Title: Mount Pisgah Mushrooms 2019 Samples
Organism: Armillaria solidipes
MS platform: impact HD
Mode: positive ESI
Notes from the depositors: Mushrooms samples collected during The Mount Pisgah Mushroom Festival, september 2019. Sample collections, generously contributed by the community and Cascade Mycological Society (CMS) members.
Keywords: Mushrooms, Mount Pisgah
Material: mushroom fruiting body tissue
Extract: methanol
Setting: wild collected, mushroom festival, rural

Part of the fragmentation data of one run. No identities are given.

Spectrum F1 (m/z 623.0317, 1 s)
<pre>
287.9355   41;
289.9308   62;
290.9166   49;
291.9247   39;
331.9433   85;
351.9523   71;
353.9453   46;
393.9638   180;
395.9621   41;
413.9701   127;
415.9658   127;
455.9823   151;
457.9824   55;
475.9891   205;
477.9850   385;
540.0037   933;
541.0120   78;
558.0147   319;
623.0321   999
</pre>

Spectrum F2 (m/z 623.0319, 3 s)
<pre>
289.9311   60;
331.9425   75;
351.9528   79;
393.9633   166;
395.9572   39;
413.9709   107;
415.9656   116;
455.9826   157;
457.9775   54;
475.9885   175;
477.9856   297;
478.9833   46;
540.0045   854;
541.0082   95;
558.0140   260;
623.0307   999
</pre>

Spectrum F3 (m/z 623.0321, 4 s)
<pre>
289.9316   52;
329.9469   43;
331.9420   74;
351.9542   46;
353.9466   47;
393.9626   178;
395.9591   37;
413.9711   125;
415.9683   94;
455.9835   148;
457.9771   48;
475.9883   154;
477.9847   334;
540.0035   801;
541.0071   92;
558.0143   235;
623.0309   999
</pre>

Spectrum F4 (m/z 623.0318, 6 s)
<pre>
289.9296   50;
331.9429   85;
351.9499   43;
393.9616   138;
413.9690   90;
415.9640   104;
455.9820   130;
475.9892   172;
477.9879   286;
478.9852   43;
540.0029   755;
541.0046   82;
558.0159   220;
623.0314   999
</pre>

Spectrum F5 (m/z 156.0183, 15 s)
<pre>
68.0164   26;
81.0120   93;
82.0067   24;
82.0206   147;
83.0282   414;
93.0140   365;
94.0165   26;
95.0313   164;
110.0426   999;
111.0295   40;
111.0463   44
</pre>

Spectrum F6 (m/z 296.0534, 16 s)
<pre>
71.0407   32;
86.0654   246;
104.0778   999;
105.0816   78;
114.0734   48;
115.0793   22;
212.8304   35;
216.1029   23;
217.1068   37;
236.9763   280;
296.0541   117
</pre>

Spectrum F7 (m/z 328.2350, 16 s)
<pre>
72.0472   22;
95.0302   504;
96.0329   30;
114.0741   44;
131.1021   101;
154.1104   999;
155.1135   75;
198.1044   751;
199.1085   74
</pre>

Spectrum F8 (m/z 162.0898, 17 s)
<pre>
60.0452   30;
84.9967   557;
102.0620   999;
103.0101   724;
103.0657   44;
104.0137   20;
162.0896   981
</pre>

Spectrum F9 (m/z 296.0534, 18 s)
<pre>
71.0384   21;
86.0651   340;
104.0780   999;
105.0813   41;
116.0433   31;
117.9775   87;
130.0239   32;
161.9725   289;
162.9736   21;
163.9723   28;
236.9760   244;
296.0524   120
</pre>

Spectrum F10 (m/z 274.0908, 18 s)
<pre>
70.0316   129;
84.0486   226;
84.9981   53;
90.0245   353;
112.0590   85;
128.0444   75;
130.0232   63;
142.0257   82;
158.0342   82;
158.0700   89;
166.0645   232;
175.0970   83;
187.0160   999;
188.0197   62;
196.0777   56;
213.1038   57;
215.1227   56;
226.0624   82;
226.1031   67;
228.0789   55;
272.1620   57;
274.0901   181
</pre>

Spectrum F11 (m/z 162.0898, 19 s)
<pre>
58.0315   20;
60.0459   65;
84.0127   25;
84.0498   21;
84.9967   572;
86.0018   26;
98.0321   24;
102.0624   999;
103.0100   704;
103.0650   59;
104.0133   28;
162.0898   891
</pre>

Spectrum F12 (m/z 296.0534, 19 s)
<pre>
72.0466   143;
84.0121   70;
84.0501   58;
84.9970   44;
86.0649   215;
104.0779   999;
105.0811   81;
116.0430   170;
117.9777   87;
118.0581   225;
130.0249   112;
131.0272   40;
134.0340   44;
147.0508   46;
152.0481   42;
161.9718   254;
194.0266   51;
202.0427   48;
211.0548   42;
236.9755   116;
260.0995   39;
296.0539   104
</pre>

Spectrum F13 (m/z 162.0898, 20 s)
<pre>
60.0462   64;
81.0366   34;
82.0339   21;
84.0119   80;
84.0496   19;
84.9967   562;
98.0285   73;
100.0476   27;
102.0288   25;
102.0620   931;
103.0096   566;
104.0120   20;
162.0897   999
</pre>

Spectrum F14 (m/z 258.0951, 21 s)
<pre>
86.0650   85;
98.9547   62;
104.0779   235;
124.0126   999;
124.9733   342;
125.0161   63;
126.0394   22;
130.0240   31;
166.0411   48;
184.0528   207
</pre>

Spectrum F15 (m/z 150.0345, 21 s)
<pre>
60.9759   724;
62.9719   41;
73.9911   280;
84.0126   999;
84.9795   46;
84.9984   66;
85.0163   52;
86.9947   172;
102.0251   267;
104.0229   172;
104.9684   62;
105.0070   72;
107.0440   110;
109.0480   49;
110.0081   66;
133.0052   329;
134.0097   49;
134.0362   75;
135.0012   91
</pre>

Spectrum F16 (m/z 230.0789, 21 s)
<pre>
68.0153   31;
70.0315   96;
94.0224   30;
96.0504   30;
99.9920   100;
113.9968   21;
114.0280   52;
116.0429   28;
124.0499   53;
125.9979   28;
126.0281   29;
126.0643   27;
127.0062   999;
128.0081   56;
129.0018   25;
142.0614   438;
143.0025   62;
143.0645   39;
166.0629   34;
170.0600   49;
185.0763   31;
186.0864   80
</pre>

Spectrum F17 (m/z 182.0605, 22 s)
<pre>
77.0057   61;
91.0235   999;
92.0270   60;
95.0190   445;
96.0228   25;
103.0255   31;
105.0160   56;
107.0208   182;
109.0369   39;
117.0298   23;
118.0376   64;
119.0220   615;
120.0260   41;
123.0172   429;
124.0209   26;
136.0505   572;
137.0536   42;
147.0192   53;
165.0321   20
</pre>

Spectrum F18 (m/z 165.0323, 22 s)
<pre>
65.0054   21;
77.0055   247;
78.0096   25;
81.0376   24;
91.0239   457;
92.0257   31;
94.0111   55;
95.0188   999;
96.0224   63;
103.0256   55;
105.0171   306;
106.0201   50;
109.0368   62;
119.0219   291;
120.0263   47;
121.0597   49;
123.0172   354;
124.0207   26;
147.0224   20;
163.0944   21
</pre>

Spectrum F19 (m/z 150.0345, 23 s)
<pre>
60.9761   107;
73.9896   73;
74.0272   86;
79.9917   53;
82.0061   47;
84.0128   196;
92.9773   66;
94.0342   39;
102.0302   43;
103.0269   52;
107.0058   69;
109.0233   84;
110.0066   489;
127.0068   57;
135.0050   999;
136.0082   49
</pre>

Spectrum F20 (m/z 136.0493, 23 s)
<pre>
65.0031   39;
66.9952   23;
76.9810   20;
82.0083   68;
91.0240   340;
91.9936   133;
92.0258   27;
94.0097   151;
107.0198   177;
109.0238   21;
110.0066   433;
111.0133   28;
117.0302   52;
119.0082   999;
120.0104   50
</pre>

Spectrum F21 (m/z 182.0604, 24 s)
<pre>
65.0042   27;
77.0063   49;
91.0238   999;
92.0263   61;
95.0192   535;
103.0249   25;
105.0164   81;
107.0196   185;
109.0364   29;
117.0304   30;
118.0360   68;
119.0218   735;
120.0249   24;
123.0170   538;
124.0206   39;
136.0503   698;
137.0546   37;
147.0201   99
</pre>

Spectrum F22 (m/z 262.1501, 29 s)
<pre>
84.0487   128;
84.9970   999;
86.0633   79;
98.0288   54;
98.9457   69;
110.0435   105;
111.0138   70;
126.9430   56;
130.9753   136;
131.0312   74;
132.0744   83;
133.0778   60;
136.0151   76;
144.0801   72;
145.0270   174;
148.9893   86;
152.9625   96;
182.0975   89;
188.9824   65;
200.1105   81;
203.0734   113;
262.1486   329
</pre>

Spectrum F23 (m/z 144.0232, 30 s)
<pre>
70.9597   34;
85.9872   21;
98.9963   54;
111.9935   364;
113.0014   999;
114.0045   68;
114.9974   30;
126.0108   220;
127.0139   29;
144.0232   232
</pre>

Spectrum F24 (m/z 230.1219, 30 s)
<pre>
69.0227   52;
70.0308   40;
70.9085   26;
72.0449   31;
82.0331   37;
84.0127   59;
84.0513   44;
84.9273   25;
84.9968   999;
97.0574   29;
124.0109   27;
127.0064   189;
128.0432   34;
142.0624   151;
142.0978   38;
143.0044   64;
144.0219   26;
144.0770   127;
170.0544   31;
171.0435   105;
186.0901   55;
230.1207   98
</pre>

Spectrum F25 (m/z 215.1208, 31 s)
<pre>
70.0311   616;
72.0472   359;
79.0238   91;
84.9278   138;
86.0651   66;
94.0343   100;
95.0288   60;
96.0501   76;
109.0506   73;
116.0427   999;
121.0506   399;
122.0534   70;
130.9765   95;
136.0602   94;
138.0774   900;
154.0723   73;
168.0922   83;
179.0051   73;
182.0735   389;
182.9794   66;
183.0749   119;
197.0156   84
</pre>

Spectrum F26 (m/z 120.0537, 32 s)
<pre>
77.0061   506;
78.0100   62;
91.0234   437;
92.0264   40;
93.0349   25;
95.0194   184;
102.0175   56;
103.0251   999;
104.0288   151;
105.0157   309;
106.0190   38;
118.0376   94;
120.0544   218
</pre>

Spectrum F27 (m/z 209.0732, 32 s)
<pre>
91.0232   64;
92.0194   63;
94.0345   226;
98.9775   54;
104.0201   40;
105.0157   22;
117.0292   52;
118.0377   609;
119.0386   22;
120.0173   415;
128.0230   47;
132.0185   263;
136.0504   148;
146.0359   999;
147.0381   68;
150.0316   37;
174.0329   219
</pre>

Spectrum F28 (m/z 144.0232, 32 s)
<pre>
84.0125   78;
91.0213   53;
98.9978   63;
111.9934   411;
113.0013   999;
113.9997   81;
126.0105   382;
144.0217   170
</pre>

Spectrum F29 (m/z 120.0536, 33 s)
<pre>
65.0021   21;
77.0062   573;
78.0100   62;
91.0233   505;
92.0278   58;
95.0192   226;
96.0229   21;
102.0168   110;
103.0251   999;
104.0280   109;
105.0158   401;
106.0182   45;
118.0376   78;
120.0536   167
</pre>

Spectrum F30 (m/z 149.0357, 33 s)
<pre>
77.0055   309;
79.0219   160;
84.0115   31;
91.0230   172;
92.0298   33;
93.0409   45;
94.0453   33;
95.0180   180;
103.0047   28;
103.0252   999;
104.0297   60;
105.0161   213;
106.0163   52;
107.0189   29;
120.0545   30;
121.0379   50
</pre>

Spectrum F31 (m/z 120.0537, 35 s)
<pre>
65.0040   38;
77.0060   687;
78.0106   41;
91.0235   605;
92.0270   77;
93.0402   49;
95.0184   218;
96.0201   30;
102.0174   121;
103.0252   999;
104.0285   190;
105.0160   525;
106.0186   62;
118.0372   134;
120.0536   216
</pre>

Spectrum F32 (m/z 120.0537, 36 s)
<pre>
65.0068   39;
77.0058   548;
78.0084   139;
80.0172   30;
91.0240   445;
94.0368   35;
95.0185   142;
102.0169   87;
103.0248   999;
104.0271   111;
105.0158   307;
106.0198   61;
118.0384   70;
120.0546   198
</pre>

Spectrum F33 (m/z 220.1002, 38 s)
<pre>
69.9950   190;
72.9953   55;
85.0339   140;
86.0649   41;
90.0243   316;
91.0238   60;
95.0188   160;
96.0235   60;
96.0501   125;
97.9939   466;
103.0473   84;
113.0340   134;
116.0070   64;
124.0484   999;
125.0511   106;
130.9770   150;
142.0611   293;
156.0782   82;
160.0710   64;
184.0766   231;
202.0867   268;
220.0999   68
</pre>

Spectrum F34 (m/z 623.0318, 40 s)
<pre>
289.9302   45;
331.9423   59;
351.9505   72;
353.9459   43;
393.9617   159;
413.9674   103;
415.9662   125;
455.9805   135;
457.9803   50;
475.9906   172;
477.9842   314;
540.0048   836;
541.0084   88;
558.0138   286;
623.0320   999
</pre>

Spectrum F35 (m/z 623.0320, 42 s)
<pre>
289.9306   70;
331.9423   71;
351.9477   42;
353.9453   45;
393.9621   177;
395.9585   43;
413.9695   93;
415.9654   117;
455.9808   128;
457.9814   50;
475.9903   177;
477.9842   266;
478.9844   41;
540.0037   854;
541.0049   89;
558.0146   237;
623.0318   999
</pre>

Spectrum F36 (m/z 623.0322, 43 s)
<pre>
331.9437   95;
333.9389   46;
351.9503   79;
393.9636   183;
413.9693   97;
415.9665   114;
455.9809   132;
457.9800   46;
475.9884   160;
477.9843   323;
540.0019   854;
541.0048   82;
558.0151   283;
623.0320   999
</pre>

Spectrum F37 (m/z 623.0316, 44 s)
<pre>
289.9290   55;
329.9484   39;
331.9423   72;
351.9489   45;
353.9467   37;
393.9637   146;
413.9718   134;
415.9673   88;
455.9830   154;
457.9823   36;
475.9899   151;
477.9874   270;
540.0031   780;
541.0084   86;
558.0154   242;
623.0317   999
</pre>

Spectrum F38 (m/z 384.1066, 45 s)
<pre>
136.0361   179;
148.0375   59;
162.0545   292;
163.0564   27;
188.0368   177;
189.0374   28;
192.0321   218;
193.0320   22;
206.0488   125;
216.0326   24;
234.0458   203;
235.0481   26;
252.0573   999;
253.0601   145;
384.1047   21
</pre>

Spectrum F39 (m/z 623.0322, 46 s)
<pre>
287.9352   40;
289.9299   66;
331.9426   113;
351.9518   65;
373.9580   39;
393.9630   160;
413.9716   79;
415.9646   118;
455.9831   162;
475.9883   165;
477.9842   324;
540.0040   789;
541.0068   90;
558.0136   289;
623.0309   999
</pre>

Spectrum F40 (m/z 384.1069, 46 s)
<pre>
136.0369   113;
148.0365   36;
162.0546   217;
188.0376   161;
189.0376   39;
192.0332   172;
206.0481   153;
234.0472   168;
235.0459   30;
252.0578   999;
253.0612   88;
384.1057   26
</pre>

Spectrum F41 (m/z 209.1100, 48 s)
<pre>
149.0833   999;
150.0876   88;
163.1000   60;
191.0987   156;
209.1109   124
</pre>

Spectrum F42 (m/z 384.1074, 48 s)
<pre>
112.0621   45;
120.0565   50;
129.9763   44;
136.0378   129;
137.0250   53;
137.0434   48;
162.0536   202;
188.0383   141;
189.0388   40;
192.0306   186;
206.0475   41;
234.0455   213;
252.0568   999;
253.0603   86;
254.0702   46;
382.1627   50
</pre>

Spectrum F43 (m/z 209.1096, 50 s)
<pre>
91.0231   23;
135.0660   38;
149.0833   999;
150.0883   102;
163.1003   132;
191.0974   243;
209.1085   174
</pre>

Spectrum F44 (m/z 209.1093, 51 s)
<pre>
109.0469   61;
120.0180   113;
121.9944   48;
125.9406   64;
134.0575   65;
139.9757   56;
148.9891   53;
149.0827   999;
150.0545   63;
150.0885   134;
157.9915   66;
163.0997   158;
191.0963   132;
194.9725   54;
209.1103   234
</pre>

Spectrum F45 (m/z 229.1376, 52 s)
<pre>
70.0304   148;
84.9280   21;
84.9968   999;
86.0641   189;
114.0279   21;
116.0429   277;
118.8932   20;
127.0049   33;
129.0493   28;
134.0535   22;
140.9972   29;
144.0777   36;
168.0557   36;
173.0591   43
</pre>

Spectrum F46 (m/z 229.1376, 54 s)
<pre>
69.0359   63;
70.0329   381;
84.0503   56;
84.9967   677;
86.0648   648;
91.0229   57;
97.9353   41;
98.9847   50;
110.0449   39;
116.0428   999;
117.0332   39;
128.9127   39;
134.9974   51;
143.0336   42;
144.0436   79;
158.0605   302;
159.0643   40;
168.9848   39;
171.0727   82;
185.0802   52;
186.0942   58;
187.1009   106
</pre>

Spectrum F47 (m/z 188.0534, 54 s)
<pre>
70.9621   21;
84.9296   21;
96.9798   53;
98.9958   129;
106.0369   51;
107.0453   95;
138.0104   103;
138.9823   24;
139.0201   913;
140.0278   286;
141.0166   28;
145.9952   20;
152.0288   515;
154.0264   21;
164.0056   21;
170.0418   999;
171.0439   47;
172.0387   36
</pre>

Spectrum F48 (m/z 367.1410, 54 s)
<pre>
130.0404   171;
132.0547   276;
144.0568   377;
146.0354   675;
156.0566   305;
168.0573   190;
170.0366   164;
172.0404   225;
183.0687   102;
184.9953   77;
186.0724   111;
188.0504   999;
189.0517   139;
202.0633   108;
203.0022   117;
218.0491   144;
225.0815   108;
229.0798   286;
258.0956   177;
276.1076   136;
303.1178   194;
332.1035   361
</pre>

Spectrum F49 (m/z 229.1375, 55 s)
<pre>
69.0359   66;
70.0316   200;
84.9296   52;
84.9975   330;
86.0650   652;
87.0677   48;
105.0147   54;
109.0489   49;
116.0432   999;
127.0052   73;
144.0446   104;
154.9781   68;
158.0604   156;
159.0101   41;
171.0814   42;
172.0772   57;
187.1046   80
</pre>

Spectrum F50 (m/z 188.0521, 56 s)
<pre>
84.0490   34;
84.9285   38;
91.0239   164;
96.9802   42;
98.9960   33;
107.0453   38;
115.0269   218;
117.0297   148;
118.0376   999;
119.0412   67;
138.0114   33;
139.0201   374;
140.0279   130;
142.0409   204;
143.0481   822;
144.0555   424;
145.0594   41;
146.0354   340;
147.0385   42;
152.0292   186;
170.0398   391;
188.0497   40
</pre>

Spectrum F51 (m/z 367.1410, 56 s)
<pre>
130.0392   143;
132.0542   190;
144.0573   461;
146.0351   631;
156.0567   234;
170.0403   162;
173.0450   121;
183.0725   113;
184.9921   176;
185.0797   144;
188.0497   999;
189.0533   143;
203.0022   97;
218.0474   172;
229.0791   428;
230.0617   152;
240.0865   100;
258.0992   161;
277.0455   150;
303.1205   152;
332.1015   390;
339.2152   95
</pre>

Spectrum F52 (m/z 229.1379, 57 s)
<pre>
70.0317   187;
72.0474   189;
84.0105   68;
84.9259   82;
84.9967   116;
86.0648   722;
100.0461   59;
116.0428   999;
117.0481   96;
118.9174   79;
127.0067   95;
129.0526   62;
130.0427   50;
145.9048   85
</pre>

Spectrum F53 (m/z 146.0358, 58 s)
<pre>
81.0381   39;
86.0652   43;
90.0168   134;
91.0234   999;
92.0259   65;
103.9793   48;
114.0067   62;
115.0279   128;
116.0254   68;
117.0296   969;
118.0376   715;
119.0384   97;
123.9864   55;
126.0116   47;
127.0280   37;
128.0234   79;
129.0316   37;
142.0373   68;
143.0482   305;
144.0211   77;
144.0554   409
</pre>

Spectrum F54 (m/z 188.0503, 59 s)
<pre>
91.0235   215;
115.0266   366;
116.0327   81;
117.0304   166;
118.0378   999;
119.0414   55;
127.0273   22;
142.0403   208;
143.0483   710;
144.0553   246;
146.0355   281;
147.0387   27;
155.0372   51;
170.0382   98
</pre>

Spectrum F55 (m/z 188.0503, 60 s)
<pre>
91.0235   197;
92.0267   24;
115.0264   296;
116.0319   48;
117.0314   215;
118.0378   999;
119.0415   69;
127.0296   24;
141.0316   25;
142.0400   241;
143.0483   679;
144.0557   239;
146.0358   252;
147.0404   30;
155.0378   54;
170.0378   86
</pre>

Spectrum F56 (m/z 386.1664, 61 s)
<pre>
93.0402   49;
95.0310   51;
124.9886   51;
125.9972   177;
127.0060   623;
144.0077   35;
145.0192   146;
184.0692   44;
185.0761   266;
186.0777   45;
188.0481   43;
237.0919   41;
249.0502   38;
265.0874   87;
281.1696   56;
283.0961   999;
284.1025   95;
285.0962   55;
299.0932   57;
325.1401   34;
342.1740   697;
343.1769   166
</pre>

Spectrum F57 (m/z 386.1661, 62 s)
<pre>
121.0385   61;
125.9987   219;
127.0064   560;
129.0075   69;
145.0196   205;
152.9879   56;
185.0773   269;
247.0749   114;
265.0837   51;
282.1756   64;
283.0957   999;
284.1021   151;
299.0902   54;
342.1748   581;
343.1833   68
</pre>

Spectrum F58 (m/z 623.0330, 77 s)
<pre>
125.9656   47;
289.9283   47;
290.9142   54;
331.9425   124;
351.9522   92;
353.9463   52;
373.9579   40;
393.9609   201;
413.9713   113;
415.9663   111;
455.9824   165;
457.9762   51;
475.9893   195;
477.9853   368;
540.0042   939;
541.0055   97;
558.0164   284;
559.0156   47;
623.0315   999
</pre>

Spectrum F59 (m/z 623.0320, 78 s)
<pre>
289.9292   53;
290.9165   45;
331.9430   95;
333.9409   48;
351.9512   73;
353.9444   39;
393.9641   203;
413.9711   110;
415.9648   133;
455.9831   175;
457.9801   68;
475.9879   176;
477.9861   363;
540.0031   892;
541.0073   106;
558.0162   285;
623.0314   999
</pre>

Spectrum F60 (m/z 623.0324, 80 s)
<pre>
289.9295   68;
290.9144   44;
331.9427   84;
351.9484   69;
393.9619   176;
413.9698   118;
415.9641   104;
455.9826   156;
457.9770   64;
475.9900   193;
477.9850   350;
478.9843   64;
540.0039   859;
541.0027   80;
558.0161   315;
623.0311   999
</pre>

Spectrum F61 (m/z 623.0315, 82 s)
<pre>
289.9302   59;
331.9460   87;
351.9529   58;
353.9449   48;
393.9635   160;
413.9702   103;
415.9662   117;
455.9833   139;
457.9793   42;
475.9892   209;
477.9864   295;
540.0041   868;
541.0021   124;
558.0146   261;
623.0330   999
</pre>

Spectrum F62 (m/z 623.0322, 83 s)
<pre>
269.9248   44;
289.9311   60;
331.9432   84;
351.9499   64;
353.9477   46;
393.9637   148;
413.9694   107;
415.9676   99;
455.9827   155;
457.9746   55;
475.9904   183;
477.9848   334;
540.0047   876;
541.0056   60;
558.0145   288;
623.0324   999
</pre>

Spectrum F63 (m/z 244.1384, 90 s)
<pre>
83.0179   190;
84.9968   999;
86.0013   52;
87.0000   25;
101.0300   76;
185.0605   135;
244.1351   44
</pre>
